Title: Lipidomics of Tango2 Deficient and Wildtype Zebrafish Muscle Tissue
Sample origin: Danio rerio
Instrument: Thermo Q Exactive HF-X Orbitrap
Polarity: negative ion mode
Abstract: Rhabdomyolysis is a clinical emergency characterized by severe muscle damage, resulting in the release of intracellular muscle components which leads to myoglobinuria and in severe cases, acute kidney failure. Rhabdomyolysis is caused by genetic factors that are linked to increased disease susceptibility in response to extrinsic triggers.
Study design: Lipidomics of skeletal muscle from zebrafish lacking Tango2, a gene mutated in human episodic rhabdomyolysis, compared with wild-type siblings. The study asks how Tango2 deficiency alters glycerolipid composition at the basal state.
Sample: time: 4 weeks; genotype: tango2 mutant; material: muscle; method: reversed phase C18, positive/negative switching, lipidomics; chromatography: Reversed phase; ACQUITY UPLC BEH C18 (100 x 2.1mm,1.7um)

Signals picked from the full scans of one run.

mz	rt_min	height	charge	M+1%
349.2421	4.73	6.7e5	-	-
474.1931	4.73	6.6e5	-	-
1364.9005	4.73	4.4e5	1	77
861.6063	4.73	3.8e5	-	-
323.0126	4.73	3.4e5	-	-
341.0034	4.73	2.6e5	-	-
876.4920	4.76	6.3e5	-	-
496.1036	4.76	3.9e5	-	-
436.0279	4.76	3.8e5	-	-
932.4458	4.76	3.6e5	-	-
365.0035	4.76	3.5e5	-	-
285.2439	4.76	2.8e5	-	-
534.3579	4.78	1.7e6	1	37
594.3789	4.78	1.3e6	1	44
849.4770	4.78	9.8e5	1	55
218.8802	4.78	8.6e5	-	-
540.0376	4.78	4.3e5	-	-
437.2679	4.78	2.8e5	-	-
329.2495	4.80	1.5e6	-	-
201.8021	4.80	7.6e5	-	-
490.1797	4.80	7.5e5	-	-
425.2585	4.80	3.3e5	-	-
395.0116	4.80	2.8e5	-	-
490.0914	4.82	2.7e6	1	21
383.1036	4.82	1.5e6	-	-
463.1146	4.82	8.7e5	-	-
494.0863	4.82	8.0e5	-	-
753.5008	4.82	6.5e5	-	-
737.5838	4.82	4.8e5	-	-
326.1880	4.82	3.5e5	-	-
297.1533	4.85	4.3e5	-	-
434.0267	4.85	3.3e5	-	-
762.6028	4.87	6.3e5	-	-
524.3005	4.87	5.7e5	-	-
533.1671	4.87	4.4e5	-	-
455.2110	4.87	3.4e5	-	-
500.2089	4.89	9.8e5	-	-
438.0799	4.89	7.0e5	-	-
548.2988	4.89	6.7e5	-	-
371.0665	4.89	5.6e5	-	-
